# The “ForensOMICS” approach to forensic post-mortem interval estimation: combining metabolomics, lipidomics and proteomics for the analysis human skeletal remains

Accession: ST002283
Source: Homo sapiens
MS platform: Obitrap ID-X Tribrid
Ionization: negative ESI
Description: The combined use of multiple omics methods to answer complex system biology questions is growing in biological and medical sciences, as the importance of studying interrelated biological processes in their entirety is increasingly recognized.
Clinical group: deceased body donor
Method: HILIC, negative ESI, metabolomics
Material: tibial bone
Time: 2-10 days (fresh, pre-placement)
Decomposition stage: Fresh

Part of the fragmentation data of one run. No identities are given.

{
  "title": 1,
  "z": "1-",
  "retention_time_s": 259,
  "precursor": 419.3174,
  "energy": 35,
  "peaks": [[375.2736,292],[358.3898,303],[206.0587,244],[89.0238,999]]
}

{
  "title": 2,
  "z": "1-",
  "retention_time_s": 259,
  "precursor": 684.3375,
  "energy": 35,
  "peaks": [[506.3196,633],[488.3294,450],[385.9538,389],[352.3594,475],[253.9698,344],[112.9847,999]]
}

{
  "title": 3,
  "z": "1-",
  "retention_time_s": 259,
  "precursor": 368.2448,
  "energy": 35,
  "peaks": [[324.0914,999],[296.0965,306],[226.0188,204],[224.0759,737],[216.9940,133],[199.0444,424],[183.0489,166],[134.0523,141],[72.8748,166]]
}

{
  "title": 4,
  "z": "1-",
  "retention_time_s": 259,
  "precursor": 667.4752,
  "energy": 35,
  "peaks": [[441.2897,699],[348.2878,671],[290.3246,680],[287.0125,999],[180.0134,657]]
}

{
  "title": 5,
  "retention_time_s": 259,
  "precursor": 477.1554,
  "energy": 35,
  "peaks": [[477.1552,999],[397.7075,203],[394.3951,172],[362.9857,225],[344.6793,153],[134.9454,169],[96.1169,163]]
}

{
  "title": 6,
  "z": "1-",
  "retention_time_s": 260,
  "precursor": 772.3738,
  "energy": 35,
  "peaks": [[726.4761,491],[594.3806,764],[571.3677,351],[475.1647,349],[462.2859,533],[386.0278,276],[382.9050,352],[158.9744,999],[122.9299,207],[118.8471,214],[115.9198,719],[110.1151,169],[100.9330,736],[97.8521,160],[90.8807,167]]
}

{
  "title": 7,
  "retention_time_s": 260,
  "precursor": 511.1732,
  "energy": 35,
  "peaks": [[495.8579,212],[465.1687,600],[457.4921,225],[427.9243,210],[374.8443,279],[333.0709,964],[315.0599,417],[308.1236,213],[260.8812,403],[238.9310,395],[164.8965,218],[139.0430,211],[125.1162,188],[112.9851,286],[103.9232,187],[102.9561,999]]
}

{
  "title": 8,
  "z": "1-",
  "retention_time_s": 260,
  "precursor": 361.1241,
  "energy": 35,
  "peaks": [[293.2510,105],[263.0843,91],[105.0848,83],[61.9878,999],[61.9498,74]]
}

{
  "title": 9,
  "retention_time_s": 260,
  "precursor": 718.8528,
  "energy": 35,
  "peaks": [[711.3243,249],[700.8110,244],[658.5046,999],[514.3870,203],[452.7552,234],[407.9154,194],[353.6745,196],[310.8699,213],[288.1892,201],[255.8456,230],[210.2685,185],[174.9561,408],[108.9910,220]]
}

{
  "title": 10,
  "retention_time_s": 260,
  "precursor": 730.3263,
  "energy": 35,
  "peaks": [[684.4344,999],[594.3876,505],[552.3378,819],[526.2830,187],[462.2847,347],[380.0021,207],[169.9893,215],[165.9559,256],[158.9753,745],[156.0325,195],[100.9335,688],[99.9781,188]]
}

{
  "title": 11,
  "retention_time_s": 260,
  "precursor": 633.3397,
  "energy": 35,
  "peaks": [[587.0272,937],[576.9541,924],[544.0480,868],[407.4924,999],[327.0102,901],[97.9313,831],[88.0260,814]]
}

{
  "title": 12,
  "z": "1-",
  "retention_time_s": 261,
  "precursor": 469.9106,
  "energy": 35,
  "peaks": [[225.1659,552],[197.9616,556],[181.1454,558],[129.9753,999],[112.9835,521],[83.0471,504]]
}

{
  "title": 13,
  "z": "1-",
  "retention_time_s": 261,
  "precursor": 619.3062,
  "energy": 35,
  "peaks": [[481.3574,659],[396.4335,514],[390.3562,460],[375.1267,636],[308.1799,598],[255.3022,469],[210.0741,444],[195.7745,560],[151.9685,536],[122.8799,568],[115.9199,500],[106.9260,452],[100.9331,999]]
}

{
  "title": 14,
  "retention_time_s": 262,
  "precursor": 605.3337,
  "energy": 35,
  "peaks": [[405.0846,143],[378.1962,128],[247.2458,129],[206.8628,141],[158.9745,777],[115.9200,481],[112.9850,169],[104.8738,142],[100.9329,999]]
}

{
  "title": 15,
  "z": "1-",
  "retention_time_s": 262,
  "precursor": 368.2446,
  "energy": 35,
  "peaks": [[324.0913,999],[296.0966,623],[289.9175,193],[268.0658,318],[224.0756,377],[199.0437,202],[156.9977,223],[70.0765,143]]
}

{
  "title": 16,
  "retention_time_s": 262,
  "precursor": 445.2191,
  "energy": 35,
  "peaks": [[122.9126,61],[120.1149,66],[112.9848,999],[90.9231,61],[68.9951,370],[68.9633,53]]
}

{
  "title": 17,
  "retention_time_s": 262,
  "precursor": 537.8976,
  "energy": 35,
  "peaks": [[524.8289,373],[472.8850,474],[358.0691,429],[302.2581,402],[188.9904,384],[129.9753,999],[119.1217,420],[104.8641,365]]
}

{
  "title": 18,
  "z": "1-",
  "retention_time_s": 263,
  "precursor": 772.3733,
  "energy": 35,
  "peaks": [[726.4741,486],[673.2250,459],[622.7331,503],[602.0406,491],[594.3802,749],[573.7216,401],[462.2851,786],[278.0915,401],[228.8971,341],[182.9743,347],[170.0945,361],[158.9744,999],[147.0418,353],[115.9201,277],[100.9330,872],[99.9800,226]]
}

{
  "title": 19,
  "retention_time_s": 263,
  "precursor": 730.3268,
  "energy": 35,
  "peaks": [[690.0034,226],[684.4361,999],[594.3848,524],[583.0482,269],[552.3387,666],[462.2877,554],[360.3088,238],[290.6878,190],[209.2278,199],[158.9755,581],[115.9207,234],[115.9164,200],[100.9335,477],[94.9502,201],[91.9001,229]]
}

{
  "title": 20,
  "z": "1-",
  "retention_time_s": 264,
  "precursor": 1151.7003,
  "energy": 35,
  "peaks": [[1151.6991,999],[1049.6208,394],[940.4327,302],[642.7075,269],[524.7065,330],[491.5633,299],[368.0993,314],[274.8392,299],[146.8888,288],[122.0363,178],[112.0664,162],[108.0395,181]]
}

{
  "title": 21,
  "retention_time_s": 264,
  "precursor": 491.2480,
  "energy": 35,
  "peaks": [[445.3533,151],[331.2654,224],[288.0638,87],[240.1309,89],[204.9690,85],[194.1148,104],[174.0789,93],[158.9746,882],[115.9199,812],[112.9849,152],[100.9330,999]]
}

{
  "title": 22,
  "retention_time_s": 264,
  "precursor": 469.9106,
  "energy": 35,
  "peaks": [[373.1231,432],[351.1602,387],[309.1485,456],[299.1523,364],[255.1910,337],[203.0587,345],[172.8639,384],[129.9748,999]]
}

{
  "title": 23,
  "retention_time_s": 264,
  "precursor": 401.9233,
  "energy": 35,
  "peaks": [[334.9278,186],[248.6203,203],[221.3763,252],[173.4097,999],[173.4004,345],[138.2454,165],[134.3834,162],[129.9750,544],[122.2189,203],[105.9672,188],[94.4885,182],[90.2644,190],[85.6498,210],[80.3453,200],[76.6509,196],[69.8318,170],[63.8749,194]]
}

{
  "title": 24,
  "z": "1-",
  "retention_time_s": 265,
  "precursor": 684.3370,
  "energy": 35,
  "peaks": [[572.8239,281],[559.6065,399],[528.4435,306],[506.3215,740],[491.4212,307],[381.4468,277],[349.1468,278],[336.2932,285],[232.2300,331],[204.1050,325],[165.1046,275],[117.9796,287],[112.9848,999],[102.8804,257]]
}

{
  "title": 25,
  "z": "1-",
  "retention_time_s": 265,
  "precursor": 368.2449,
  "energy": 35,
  "peaks": [[324.0915,999],[296.0961,962],[274.8128,201],[268.0652,375],[226.8082,256],[224.0758,719],[200.8811,238],[199.0448,287],[145.0076,195],[144.1380,290],[135.9282,181],[102.9636,187]]
}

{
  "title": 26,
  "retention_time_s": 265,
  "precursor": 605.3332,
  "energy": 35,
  "peaks": [[428.2417,147],[367.7379,165],[189.8718,133],[158.9744,697],[123.9416,139],[115.9199,490],[112.9852,211],[100.9329,999]]
}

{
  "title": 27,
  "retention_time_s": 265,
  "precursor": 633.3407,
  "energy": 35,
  "peaks": [[598.3372,911],[429.7677,936],[268.0175,999],[139.0756,853],[110.0463,964],[100.0983,760]]
}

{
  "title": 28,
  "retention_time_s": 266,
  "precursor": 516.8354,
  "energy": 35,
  "peaks": [[507.1573,632],[491.7923,599],[387.4688,547],[302.8821,574],[254.9179,569],[244.8866,999],[242.0605,526],[225.0673,497],[217.0592,478],[183.8358,546],[112.9850,762]]
}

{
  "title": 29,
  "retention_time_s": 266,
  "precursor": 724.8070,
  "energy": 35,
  "peaks": [[574.8688,527],[559.9921,531],[454.0844,547],[384.8745,698],[316.9471,931],[248.8990,999],[213.1398,518]]
}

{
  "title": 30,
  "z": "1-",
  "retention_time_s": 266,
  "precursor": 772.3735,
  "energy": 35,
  "peaks": [[726.4808,531],[594.3808,999],[462.2848,514],[375.4084,343],[271.2738,267],[254.8102,249],[208.2066,284],[158.9743,621],[115.9199,295],[114.9840,238],[100.9329,323]]
}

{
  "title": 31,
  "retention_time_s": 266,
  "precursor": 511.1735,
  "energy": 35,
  "peaks": [[465.1677,604],[454.8446,191],[413.3467,225],[354.3667,230],[333.0718,999],[306.9177,197],[238.9300,392],[238.8713,236],[236.9660,182],[207.9681,187],[168.0252,198],[164.0606,184],[112.9851,252],[105.0015,177],[102.9563,438]]
}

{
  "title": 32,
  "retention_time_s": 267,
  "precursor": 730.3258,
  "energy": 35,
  "peaks": [[684.4359,930],[594.3848,891],[579.3676,262],[559.2953,248],[552.3389,857],[462.2881,999],[402.3507,246],[341.9354,235],[334.8091,217],[330.8860,241],[236.2369,231],[209.1300,232],[158.9757,624],[115.9207,271],[100.9335,552]]
}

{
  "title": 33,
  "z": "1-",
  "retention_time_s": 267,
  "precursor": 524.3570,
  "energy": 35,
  "peaks": [[357.1601,960],[248.9708,999],[219.2732,964],[141.8469,932],[106.0790,937],[101.9402,919],[83.8705,973]]
}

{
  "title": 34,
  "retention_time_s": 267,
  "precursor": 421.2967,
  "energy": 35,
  "peaks": [[375.2726,448],[357.2817,639],[270.2641,273],[148.9560,487],[99.8578,289],[90.9415,305],[89.0238,999]]
}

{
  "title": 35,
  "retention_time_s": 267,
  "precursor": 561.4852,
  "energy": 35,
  "peaks": [[561.4861,999],[543.4745,232],[532.7532,181],[463.9793,184],[147.8132,179],[112.9849,591],[101.9978,156],[88.1245,178]]
}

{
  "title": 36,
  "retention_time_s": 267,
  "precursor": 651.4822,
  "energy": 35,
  "peaks": [[540.6186,517],[409.1504,526],[339.7143,428],[271.3369,480],[242.9423,631],[174.9548,999],[162.8168,456],[152.1400,515],[90.0686,446]]
}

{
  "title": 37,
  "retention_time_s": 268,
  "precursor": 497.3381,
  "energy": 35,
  "peaks": [[474.7062,842],[459.3235,991],[423.1675,871],[316.9286,909],[291.9348,828],[252.2545,928],[175.2020,999],[94.9767,724],[71.0750,793]]
}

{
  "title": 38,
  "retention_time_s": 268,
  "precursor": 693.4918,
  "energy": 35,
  "peaks": [[647.5288,695],[642.3828,657],[632.9177,706],[629.5244,999],[605.3336,606],[580.3980,708],[537.2980,674],[430.9426,606],[381.2433,673],[211.2605,633],[185.0492,610],[151.0343,584],[84.1092,647]]
}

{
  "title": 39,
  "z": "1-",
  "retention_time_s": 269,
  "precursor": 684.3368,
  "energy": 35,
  "peaks": [[589.9744,283],[556.4147,312],[506.3195,406],[505.3209,283],[419.3456,279],[279.0869,297],[192.0149,256],[191.1978,243],[124.9426,240],[113.9626,270],[112.9849,999]]
}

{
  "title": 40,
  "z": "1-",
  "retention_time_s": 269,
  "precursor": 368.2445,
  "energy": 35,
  "peaks": [[366.3243,165],[324.0915,999],[296.0969,789],[279.8314,169],[268.0660,363],[247.1931,193],[224.0758,787],[199.0448,243],[187.8678,197],[181.0354,162],[100.0241,173],[89.9383,165],[68.0262,180]]
}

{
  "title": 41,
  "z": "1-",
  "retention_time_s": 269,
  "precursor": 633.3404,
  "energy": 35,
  "peaks": [[530.7607,186],[304.8491,161],[239.6645,148],[173.4033,999],[147.3411,211],[147.3320,217],[147.3221,179],[147.3131,688],[147.3035,401],[147.2951,190],[147.2855,159],[142.9482,144],[120.6434,163],[79.2466,133],[79.1551,176]]
}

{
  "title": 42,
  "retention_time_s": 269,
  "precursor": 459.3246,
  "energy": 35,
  "peaks": [[459.3245,999],[413.2354,19],[346.2311,16],[322.9020,56],[303.6840,14],[254.9148,79],[246.2775,15],[229.2773,15],[186.9372,24],[186.9281,100],[159.9743,15],[158.9743,20],[122.1146,14],[115.9199,20],[100.9328,30]]
}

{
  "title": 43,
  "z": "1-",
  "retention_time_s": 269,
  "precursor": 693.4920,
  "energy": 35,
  "peaks": [[616.0411,150],[372.1033,123],[277.9184,109],[173.4091,999],[173.3994,381]]
}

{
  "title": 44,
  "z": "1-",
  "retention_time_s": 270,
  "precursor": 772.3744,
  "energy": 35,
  "peaks": [[726.4832,323],[594.3809,983],[462.2841,649],[445.2165,273],[290.7148,277],[235.2478,265],[202.0030,202],[185.8908,222],[158.9746,999],[120.9250,170],[116.9415,162],[115.9198,713],[111.0856,193],[100.9329,625]]
}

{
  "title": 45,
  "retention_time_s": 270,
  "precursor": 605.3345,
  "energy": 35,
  "peaks": [[430.1579,176],[297.8275,172],[158.9746,544],[141.9299,178],[115.9202,428],[112.9852,200],[100.9330,999],[97.0144,155],[77.9660,157]]
}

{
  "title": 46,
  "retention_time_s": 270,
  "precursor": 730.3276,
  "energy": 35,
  "peaks": [[684.4378,999],[594.3869,512],[552.3378,721],[462.2878,836],[375.2387,214],[350.9010,166],[271.0666,194],[259.8335,203],[158.9758,461],[154.9934,162],[134.8537,165],[115.9205,186],[100.9337,509]]
}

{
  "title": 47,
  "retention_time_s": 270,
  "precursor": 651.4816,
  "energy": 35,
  "peaks": [[625.5768,546],[583.4685,527],[534.9557,565],[490.6799,486],[426.1379,493],[414.1589,503],[359.3888,516],[242.9422,940],[174.9551,999],[162.9808,508],[132.1070,476]]
}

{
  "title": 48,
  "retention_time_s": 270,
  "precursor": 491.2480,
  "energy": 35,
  "peaks": [[482.6844,122],[467.3063,137],[445.3519,417],[354.2300,157],[339.9622,142],[331.2661,295],[227.8801,124],[225.1983,144],[161.9222,142],[158.9743,500],[144.1255,149],[115.9200,540],[100.9330,999],[99.0448,123]]
}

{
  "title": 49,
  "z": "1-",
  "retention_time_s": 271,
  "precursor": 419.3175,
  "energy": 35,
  "peaks": [[357.2829,628],[341.2185,256],[335.3166,239],[323.0938,240],[284.9286,301],[148.9559,496],[137.1412,221],[89.0238,999]]
}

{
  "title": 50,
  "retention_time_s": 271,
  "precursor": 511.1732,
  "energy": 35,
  "peaks": [[465.1677,925],[422.5024,228],[333.0716,999],[315.0621,336],[306.9170,294],[260.8813,264],[238.9295,248],[233.1788,191],[180.2016,206],[112.9851,230],[102.9562,390],[84.9791,190]]
}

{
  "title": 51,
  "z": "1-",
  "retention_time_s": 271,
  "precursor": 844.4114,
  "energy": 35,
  "peaks": [[623.2488,949],[456.4384,999],[261.7153,819],[231.2860,806],[190.9749,738],[185.0939,869],[141.9021,716],[135.1241,615],[115.9196,605],[106.0290,593],[102.9049,601],[100.0398,559],[92.9524,433]]
}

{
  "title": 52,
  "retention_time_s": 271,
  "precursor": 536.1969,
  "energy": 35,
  "peaks": [[490.1920,999],[374.8198,285],[358.3589,297],[358.0946,997],[353.1898,302],[334.8416,309],[225.9981,556],[221.1357,279],[160.8055,339],[112.9989,284],[100.9332,276],[90.9302,262],[89.0237,300]]
}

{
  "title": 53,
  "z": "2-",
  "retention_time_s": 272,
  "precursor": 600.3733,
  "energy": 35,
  "peaks": [[973.1385,97],[563.2568,96],[554.3688,211],[551.6223,92],[530.5879,83],[449.9219,96],[388.6848,98],[376.3145,104],[266.8374,91],[256.3502,75],[251.1361,83],[199.5904,75],[187.2661,75],[178.1894,67],[173.4043,999],[172.6980,66],[152.7176,68],[145.7933,67]]
}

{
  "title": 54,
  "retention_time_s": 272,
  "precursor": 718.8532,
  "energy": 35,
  "peaks": [[310.8701,481],[254.0346,414],[193.1839,492],[176.8762,477],[174.9557,999],[127.0244,474]]
}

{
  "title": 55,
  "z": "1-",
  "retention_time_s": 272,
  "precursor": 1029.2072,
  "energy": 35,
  "peaks": [[881.0208,999],[842.9448,740],[481.3940,763],[377.1398,698],[357.0547,822],[266.8107,687],[259.2395,716],[168.1734,713],[117.0018,610],[103.0627,427]]
}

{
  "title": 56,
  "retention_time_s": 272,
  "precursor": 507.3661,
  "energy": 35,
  "peaks": [[474.6277,138],[461.3389,339],[330.6313,158],[222.8070,165],[173.6364,149],[173.4092,999],[173.4000,347],[123.2456,202],[121.3281,152],[115.5087,151],[109.1629,139],[94.8877,140],[84.2785,140],[83.8591,159],[73.5624,144],[70.2548,139]]
}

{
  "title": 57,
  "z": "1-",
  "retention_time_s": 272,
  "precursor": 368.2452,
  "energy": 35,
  "peaks": [[324.0918,999],[296.0966,652],[268.0657,357],[239.2872,153],[224.0760,649],[203.0493,117],[199.0448,339],[183.0495,165],[181.0342,154],[168.9422,146],[99.9683,121],[95.0726,116]]
}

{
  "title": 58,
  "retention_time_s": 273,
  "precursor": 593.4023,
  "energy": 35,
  "peaks": [[350.2470,857],[306.8997,922],[260.8731,999],[225.1076,804],[103.8829,838]]
}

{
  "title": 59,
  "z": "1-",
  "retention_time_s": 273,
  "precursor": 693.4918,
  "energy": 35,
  "peaks": [[533.1255,974],[514.1003,980],[254.8575,908],[252.7326,884],[247.7868,948],[195.9792,999],[170.0256,952],[140.1695,903],[127.9999,854]]
}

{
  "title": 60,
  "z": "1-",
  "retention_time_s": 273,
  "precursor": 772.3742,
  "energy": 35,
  "peaks": [[726.4750,562],[718.4493,270],[594.3817,812],[548.7242,278],[498.3068,263],[462.2837,999],[460.7315,285],[425.0305,286],[310.1255,303],[283.2634,255],[191.2034,251],[183.1021,233],[181.9701,216],[158.9744,548],[119.1568,168],[115.9200,432],[104.0444,143],[100.9329,788]]
}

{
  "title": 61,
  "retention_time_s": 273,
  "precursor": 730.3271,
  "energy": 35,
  "peaks": [[687.0641,176],[684.4353,952],[594.3867,999],[552.3395,937],[523.2687,187],[482.3818,198],[462.2878,808],[434.9611,221],[420.2647,215],[326.9811,208],[158.9752,413],[152.0398,175],[115.9206,283],[100.9334,372]]
}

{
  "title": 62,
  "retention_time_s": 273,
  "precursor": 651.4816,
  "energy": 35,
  "peaks": [[610.1577,695],[472.8078,629],[384.9304,563],[364.6758,732],[286.7228,861],[269.8412,692],[236.7447,508],[229.2196,508],[174.9552,999]]
}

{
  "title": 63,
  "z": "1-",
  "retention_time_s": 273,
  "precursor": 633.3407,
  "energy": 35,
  "peaks": [[584.1942,999],[502.2178,824],[397.2576,985],[310.0975,841],[138.0823,795],[100.8886,756],[100.0307,901]]
}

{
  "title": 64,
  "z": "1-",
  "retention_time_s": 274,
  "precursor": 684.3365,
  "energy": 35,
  "peaks": [[638.4161,505],[594.6020,387],[555.3383,394],[509.4377,365],[506.3206,892],[462.0904,433],[294.9199,349],[269.9392,429],[245.1490,438],[159.9862,371],[144.9463,323],[136.8861,337],[112.9846,999],[102.8631,342],[96.0010,339]]
}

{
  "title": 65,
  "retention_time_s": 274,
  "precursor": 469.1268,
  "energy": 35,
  "peaks": [[423.1217,512],[333.0717,999],[264.9406,312],[138.9275,331],[129.8902,302],[112.9850,367]]
}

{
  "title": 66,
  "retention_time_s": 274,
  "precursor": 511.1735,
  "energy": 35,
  "peaks": [[465.1680,822],[401.6512,178],[390.8043,190],[333.0908,219],[333.0710,999],[315.0605,417],[238.9309,263],[238.8690,214],[182.8633,175],[102.9561,702]]
}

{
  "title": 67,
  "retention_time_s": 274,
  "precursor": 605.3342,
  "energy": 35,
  "peaks": [[551.2328,237],[526.2446,238],[293.9267,233],[267.7180,219],[223.7427,205],[189.8497,223],[158.9743,999],[136.0126,229],[115.9202,414],[100.9329,983]]
}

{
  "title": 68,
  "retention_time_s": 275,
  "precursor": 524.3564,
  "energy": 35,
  "peaks": [[239.8560,918],[174.8089,999],[105.0622,854],[89.8739,883]]
}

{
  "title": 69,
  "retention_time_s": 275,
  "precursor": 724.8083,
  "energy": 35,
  "peaks": [[477.3591,352],[452.8650,483],[399.7095,387],[384.8748,497],[356.8241,395],[353.9565,408],[254.2807,394],[248.9000,999],[144.0342,363],[112.9857,594]]
}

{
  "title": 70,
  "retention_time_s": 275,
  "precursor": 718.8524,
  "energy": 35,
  "peaks": [[661.5906,711],[596.7364,607],[542.2869,678],[378.9162,667],[358.7634,594],[332.2839,739],[177.1975,568],[174.9563,999],[109.9612,526]]
}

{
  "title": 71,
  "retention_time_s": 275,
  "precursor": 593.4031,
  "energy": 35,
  "peaks": [[487.1030,999],[180.0734,965],[120.0014,905],[94.8639,974]]
}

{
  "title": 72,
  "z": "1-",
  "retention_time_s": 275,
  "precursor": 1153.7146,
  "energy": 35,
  "peaks": [[1153.7157,999],[791.1147,174],[436.0755,176],[373.9052,155],[290.0868,225],[207.9532,170],[139.9548,140],[136.0297,133]]
}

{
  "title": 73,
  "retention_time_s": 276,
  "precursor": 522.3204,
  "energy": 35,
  "peaks": [[511.8156,999],[471.7199,953],[420.3095,783],[350.0702,738],[307.2879,753],[210.7903,786],[108.9977,752],[100.8960,747]]
}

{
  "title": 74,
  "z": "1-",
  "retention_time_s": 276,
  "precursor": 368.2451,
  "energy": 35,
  "peaks": [[324.0916,999],[296.0969,530],[266.0144,130],[255.2269,137],[252.1078,148],[226.0188,148],[224.0759,561],[213.1864,144],[199.0445,258],[196.9463,137],[183.0494,146],[170.0713,116],[156.9975,131],[142.8786,117],[141.9276,150],[134.9352,118],[96.9723,146]]
}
